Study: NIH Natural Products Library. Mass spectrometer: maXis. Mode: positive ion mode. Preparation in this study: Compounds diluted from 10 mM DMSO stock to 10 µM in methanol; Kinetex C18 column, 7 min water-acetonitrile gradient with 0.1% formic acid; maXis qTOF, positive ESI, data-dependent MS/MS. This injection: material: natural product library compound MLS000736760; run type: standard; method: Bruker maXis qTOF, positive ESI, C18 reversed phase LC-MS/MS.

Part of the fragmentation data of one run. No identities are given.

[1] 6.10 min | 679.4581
(135.005,77) | (252.876,60) | (274.137,62)
(293.212,82) | (306.913,67) | (325.284,64)
(365.124,69) | (370.989,72) | (382.909,88)
(401.884,93) | (410.920,62) | (421.240,126)
(661.466,78) | (679.463,1000)

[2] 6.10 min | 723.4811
(202.108,110) | (284.153,131) | (316.180,107)
(321.140,112) | (332.346,128) | (359.117,104)
(369.947,118) | (371.157,206) | (463.187,104)
(485.137,107) | (486.317,110) | (620.687,158)
(682.464,112) | (723.490,1000)

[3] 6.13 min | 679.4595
(195.146,180) | (250.918,168) | (251.000,160)
(259.179,152) | (288.928,152) | (338.907,184)
(364.121,172) | (394.822,184) | (456.313,160)
(458.147,172) | (535.807,160) | (536.244,156)
(619.954,208) | (679.464,1000)

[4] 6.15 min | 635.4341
(219.937,119) | (253.044,130) | (371.162,114)
(372.178,106) | (379.172,98) | (398.205,109)
(401.186,111) | (531.103,98) | (545.403,109)
(548.233,101) | (574.273,109) | (603.115,149)
(633.626,111) | (635.430,1000)

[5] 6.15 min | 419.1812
(131.045,114) | (144.060,89) | (179.083,173)
(221.051,153) | (253.183,158) | (268.789,74)
(268.880,25) | (285.111,208) | (297.076,183)
(321.133,119) | (328.652,188) | (336.152,144)
(416.311,178) | (419.185,1000)

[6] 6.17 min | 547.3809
(155.075,45) | (156.982,32) | (200.912,42)
(215.838,46) | (264.987,39) | (272.725,31)
(288.000,31) | (309.239,34) | (342.262,34)
(357.161,47) | (450.002,31) | (490.424,44)
(537.298,34) | (547.381,1000)

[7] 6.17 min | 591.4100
(240.957,250) | (253.195,154) | (261.094,154)
(264.194,224) | (310.335,162) | (353.256,211)
(365.137,180) | (390.053,219) | (390.804,184)
(401.831,149) | (443.410,136) | (444.349,145)
(527.246,215) | (591.403,1000)

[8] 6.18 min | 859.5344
(191.107,255) | (191.922,198) | (286.172,214)
(373.161,224) | (397.129,208) | (428.311,245)
(429.250,224) | (462.826,271) | (484.860,229)
(599.234,203) | (629.852,271) | (640.149,245)
(799.408,208) | (859.537,1000)

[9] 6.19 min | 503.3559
(131.830,56) | (162.050,55) | (261.082,55)
(282.910,47) | (301.169,46) | (324.871,51)
(346.266,42) | (365.161,41) | (389.166,55)
(422.147,66) | (437.243,42) | (465.348,53)
(492.494,54) | (503.357,1000)

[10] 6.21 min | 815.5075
(135.000,135) | (193.822,175) | (227.126,196)
(311.115,146) | (323.037,135) | (331.208,142)
(375.202,142) | (480.305,153) | (516.305,156)
(526.763,156) | (551.304,196) | (689.856,171)
(695.377,196) | (815.509,1000)

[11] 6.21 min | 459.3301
(119.082,46) | (194.113,65) | (246.033,49)
(248.254,46) | (270.233,55) | (281.756,48)
(287.920,45) | (293.199,49) | (360.929,63)
(369.434,46) | (436.299,57) | (442.800,66)
(445.215,66) | (459.329,1000)

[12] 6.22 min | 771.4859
(131.052,55) | (133.083,78) | (171.062,54)
(243.125,57) | (353.059,60) | (357.139,52)
(371.161,52) | (419.220,59) | (463.247,63)
(479.252,78) | (637.842,59) | (645.338,58)
(747.829,59) | (771.491,1000)

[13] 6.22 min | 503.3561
(175.026,243) | (242.065,316) | (365.158,271)
(371.154,254) | (385.301,288) | (389.170,215)
(397.122,271) | (419.188,294) | (441.787,243)
(442.155,311) | (445.493,220) | (453.332,249)
(489.421,266) | (503.352,1000)

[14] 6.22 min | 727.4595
(128.957,57) | (186.076,56) | (223.916,59)
(287.063,63) | (310.876,61) | (344.990,63)
(453.078,63) | (459.758,64) | (601.334,60)
(640.690,57) | (641.350,82) | (643.358,75)
(707.882,80) | (727.465,1000)

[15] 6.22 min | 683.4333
(101.060,93) | (110.033,103) | (171.066,131)
(184.115,99) | (331.172,139) | (368.776,97)
(371.160,91) | (384.918,113) | (461.381,89)
(597.301,101) | (597.337,146) | (613.360,95)
(680.456,107) | (683.436,1000)

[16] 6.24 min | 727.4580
(111.040,43) | (116.052,44) | (155.063,45)
(185.075,40) | (214.115,45) | (244.085,41)
(331.175,41) | (344.668,53) | (404.241,50)
(479.247,56) | (488.778,41) | (641.326,55)
(642.343,51) | (727.461,1000)

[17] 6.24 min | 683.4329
(155.071,79) | (171.061,60) | (199.089,85)
(228.087,49) | (331.164,50) | (419.226,65)
(435.223,60) | (451.812,54) | (557.290,89)
(597.327,163) | (598.338,51) | (652.029,58)
(681.474,71) | (683.435,1000)

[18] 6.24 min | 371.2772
(107.084,215) | (109.100,133) | (120.090,225)
(131.088,121) | (133.104,247) | (145.098,136)
(147.117,161) | (153.062,126) | (201.175,131)
(203.181,123) | (257.183,123) | (308.029,126)
(324.340,128) | (371.279,1000)

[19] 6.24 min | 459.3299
(98.130,167) | (115.041,182) | (119.059,163)
(122.980,278) | (165.074,220) | (345.237,239)
(357.147,201) | (371.157,172) | (372.194,158)
(373.158,163) | (397.150,144) | (420.203,211)
(457.277,177) | (459.333,1000)

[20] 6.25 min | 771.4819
(129.104,197) | (158.967,235) | (166.001,224)
(177.107,229) | (221.143,197) | (288.153,219)
(289.116,229) | (301.162,339) | (316.895,246)
(371.284,202) | (372.151,219) | (508.304,197)
(722.032,246) | (771.486,1000)

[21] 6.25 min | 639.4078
(155.081,89) | (171.068,100) | (199.090,94)
(271.160,122) | (331.172,127) | (404.245,117)
(523.297,94) | (525.658,93) | (545.096,93)
(553.298,184) | (554.309,165) | (600.362,105)
(637.379,89) | (639.409,1000)

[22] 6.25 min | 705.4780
(118.120,70) | (164.844,68) | (165.094,74)
(228.758,73) | (250.996,90) | (262.844,71)
(301.140,1000) | (302.142,163) | (371.176,70)
(429.300,405) | (429.952,104) | (430.307,167)
(639.414,78) | (640.417,73)

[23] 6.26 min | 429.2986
(108.114,119) | (166.121,128) | (171.164,119)
(214.836,133) | (215.226,153) | (223.192,131)
(227.238,117) | (230.261,124) | (244.895,131)
(311.366,1000) | (311.885,133) | (312.370,221)
(362.030,119) | (395.319,187)

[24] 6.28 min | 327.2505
(177.063,865) | (196.126,486) | (258.060,1000)
(283.225,757) | (303.710,135) | (304.241,838)
(325.257,865)

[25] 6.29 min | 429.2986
(108.114,93) | (111.140,99) | (183.111,101)
(223.185,120) | (231.123,97) | (281.282,95)
(311.366,1000) | (312.371,103) | (353.274,109)
(371.054,103) | (390.871,118) | (399.874,161)
(400.369,105) | (413.321,136)

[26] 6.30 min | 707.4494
(95.966,27) | (137.163,48) | (147.078,30)
(209.201,27) | (301.211,1000) | (302.214,224)
(303.213,52) | (319.224,28) | (371.381,29)
(372.382,43) | (429.397,297) | (430.400,77)
(431.395,38) | (448.409,25)

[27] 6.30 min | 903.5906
(177.174,75) | (209.208,78) | (338.258,79)
(345.072,79) | (371.154,95) | (429.396,1000)
(430.395,207) | (443.332,97) | (447.412,280)
(495.367,78) | (496.365,87) | (496.871,106)
(497.405,556) | (498.401,283)

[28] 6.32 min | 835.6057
(104.977,156) | (135.120,160) | (226.944,185)
(429.299,1000) | (430.303,625) | (436.144,156)
(446.661,167) | (447.311,273) | (517.223,164)
(552.786,171) | (596.919,160) | (601.288,164)
(665.767,156) | (771.481,156)

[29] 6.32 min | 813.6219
(139.110,449) | (156.138,431) | (158.966,431)
(189.170,504) | (201.166,449) | (215.172,734)
(226.952,688) | (262.196,477) | (339.276,560)
(371.299,1000) | (372.296,578) | (420.211,477)
(475.124,440) | (672.310,449)

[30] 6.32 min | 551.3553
(139.073,32) | (141.087,30) | (188.062,32)
(199.092,61) | (216.098,31) | (218.087,33)
(271.147,31) | (273.107,31) | (283.874,31)
(287.148,68) | (303.149,30) | (331.166,40)
(465.245,105) | (551.355,1000)
